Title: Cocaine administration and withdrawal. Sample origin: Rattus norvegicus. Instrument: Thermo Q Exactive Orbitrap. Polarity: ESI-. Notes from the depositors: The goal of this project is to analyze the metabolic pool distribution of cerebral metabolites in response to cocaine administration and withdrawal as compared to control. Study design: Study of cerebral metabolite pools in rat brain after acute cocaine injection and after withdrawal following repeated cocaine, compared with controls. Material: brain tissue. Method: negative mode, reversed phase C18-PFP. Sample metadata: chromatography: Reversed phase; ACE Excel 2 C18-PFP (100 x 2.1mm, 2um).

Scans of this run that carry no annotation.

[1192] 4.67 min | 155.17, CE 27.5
STRONG (20-100%): 155.27. WEAK (0-20%): 127.05	137.06	124.90	111.05	136.09	113.00	146.12	140.94	111.98	123.01	97.09	99.98	146.84	142.15	99.05	82.90	108.03	74.89	87.09	125.92	122.16.

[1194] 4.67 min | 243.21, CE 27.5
STRONG (20-100%): 125.00	169.03. WEAK (0-20%): 187.15.

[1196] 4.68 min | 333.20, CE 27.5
STRONG (20-100%): 287.23	285.12	288.21. WEAK (0-20%): 286.28	205.09	315.25	314.24	202.99	289.13	217.12	283.22	231.24	259.24	276.14	219.18	215.13	271.15	257.13	218.05	290.08	316.31	281.04.

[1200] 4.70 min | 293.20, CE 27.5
STRONG (20-100%): 236.06	221.11	193.05	249.12. WEAK (0-20%): 250.27	194.18	237.14	264.04	191.03.

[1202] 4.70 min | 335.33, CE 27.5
STRONG (20-100%): 273.17	317.12	291.21. WEAK (0-20%): 274.23	318.20	294.95	299.16	292.31	271.23	149.09	165.21	315.33.

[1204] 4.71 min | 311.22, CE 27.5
STRONG (20-100%): 249.19	293.23. WEAK (0-20%): 250.19	294.24	267.26	292.19	268.18.

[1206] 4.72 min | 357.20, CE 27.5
STRONG (20-100%): 314.25	313.47. WEAK (0-20%): 339.23	297.27	340.29	315.18	294.31	309.19	311.28	296.43	312.24	295.14	269.32.

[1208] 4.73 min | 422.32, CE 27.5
STRONG (20-100%): 316.12	255.98	123.95	232.02. WEAK (0-20%): 202.98	317.26	257.19	314.22	150.91	406.30	404.23	233.06	378.22	392.18	229.01	377.09	166.06	231.09	405.20	407.31	269.21	283.25.

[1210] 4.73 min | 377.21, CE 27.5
STRONG (20-100%): 297.29. WEAK (0-20%): 298.22	314.99	359.23.

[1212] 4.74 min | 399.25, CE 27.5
STRONG (20-100%): 294.91	355.09	353.36	381.16	354.22	380.13	382.09. WEAK (0-20%): 293.34	372.94	356.05	316.21	226.11	301.97	337.43	298.25	332.33	297.44	271.26	327.30	366.61	339.38	281.14.

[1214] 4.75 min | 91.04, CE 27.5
STRONG (20-100%): 90.96. WEAK (0-20%): 70.96	59.02	88.84.

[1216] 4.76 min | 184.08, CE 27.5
STRONG (20-100%): 139.03	141.09	89.00	165.04. WEAK (0-20%): 167.17	184.04	166.08	140.07	152.93	155.08	125.01	108.76	69.09	135.04	142.93	110.97	124.07	96.85	148.14	171.14	57.07	85.04.

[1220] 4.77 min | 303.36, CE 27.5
STRONG (20-100%): 231.18. WEAK (0-20%): 259.18	232.20	228.17	260.13	284.59	211.07.

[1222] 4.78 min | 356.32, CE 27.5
STRONG (20-100%): 162.03. WEAK (0-20%): 311.18	263.14	337.12	338.31	312.07	313.20	339.31	325.44	282.14	293.35	219.19	297.13	251.29	276.29	294.99	298.22	323.10	283.18	237.00.

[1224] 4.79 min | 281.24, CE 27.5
STRONG (20-100%): 195.14	263.10	251.20	219.13	236.99	177.10. WEAK (0-20%): 252.16	245.16	264.08	196.11	249.03	259.91	253.08	219.93	209.11	149.00	235.19	207.22	161.10	235.98	232.79	210.01.

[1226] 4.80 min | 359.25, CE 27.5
STRONG (20-100%): 297.21	315.16	341.20	298.22. WEAK (0-20%): 316.29	271.29	342.26	281.13	203.25	217.15	323.27	299.27	189.04	227.15	272.36	314.09	255.12	279.20	177.11	163.05	191.11	295.38.

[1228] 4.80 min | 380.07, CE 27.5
STRONG (20-100%): 347.94. WEAK (0-20%): 337.27	335.04.

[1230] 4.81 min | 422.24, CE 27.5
STRONG (20-100%): 316.11	256.06	124.02. WEAK (0-20%): 317.25	232.01	203.03	257.18	150.98	406.16	231.37	233.10	392.33	394.28	378.14	407.22	404.24	229.09.

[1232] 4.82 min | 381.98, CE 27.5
STRONG (20-100%): 350.00	348.97. WEAK (0-20%): 363.22	337.22	364.19	338.28.

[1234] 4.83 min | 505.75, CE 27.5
STRONG (20-100%): 444.27	487.42	400.84	488.37	486.42	461.11	443.47	460.29	325.32	343.41	462.34. WEAK (0-20%): 344.22	459.18	442.26	428.49	351.28	432.14	417.67	353.06	472.41	405.47	429.24.

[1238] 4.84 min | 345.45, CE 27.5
STRONG (20-100%): 281.41	282.40	280.43	325.42	326.42	324.55. WEAK (0-20%): 283.40	271.19	327.40	313.35	300.29	301.26	253.22	314.37.

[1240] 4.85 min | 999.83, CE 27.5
STRONG (20-100%): 985.38	980.55. WEAK (0-20%): 982.43.

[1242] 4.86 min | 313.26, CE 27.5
STRONG (20-100%): 251.26	295.16. WEAK (0-20%): 252.18	296.31	269.29.

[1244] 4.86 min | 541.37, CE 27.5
STRONG (20-100%): 379.24	380.27. WEAK (0-20%): 522.53	497.22	496.38	421.19	450.95	361.02	518.30	523.46	455.41	509.53	481.26	503.36	508.45	525.99	480.47	336.13	423.41	299.20.

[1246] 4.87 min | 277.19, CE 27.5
STRONG (20-100%): 233.14	205.13. WEAK (0-20%): 234.29	206.06	220.99	259.31.

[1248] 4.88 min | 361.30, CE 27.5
STRONG (20-100%): 299.23	343.18	317.21	300.35. WEAK (0-20%): 344.25	318.37	325.10	297.27	245.28.

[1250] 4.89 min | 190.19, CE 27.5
STRONG (20-100%): 190.20. WEAK (0-20%): 189.40.

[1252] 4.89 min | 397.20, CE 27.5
STRONG (20-100%): 379.36	378.19	352.10	277.27	353.20	316.55	380.11	334.57	336.28	366.05	295.16	340.94	355.09	354.37	323.23. WEAK (0-20%): 198.90	296.23	364.09	278.04	381.58	396.99	321.94.

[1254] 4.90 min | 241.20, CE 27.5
STRONG (20-100%): 128.96	223.08. WEAK (0-20%): 111.10	195.15	224.13	197.25	221.11	82.94	130.11	85.01	205.24	184.02	137.06.

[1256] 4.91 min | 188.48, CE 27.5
STRONG (20-100%): 188.43. WEAK (0-20%): 169.15	167.93	154.88	170.21	112.92	82.98	167.18	111.12.
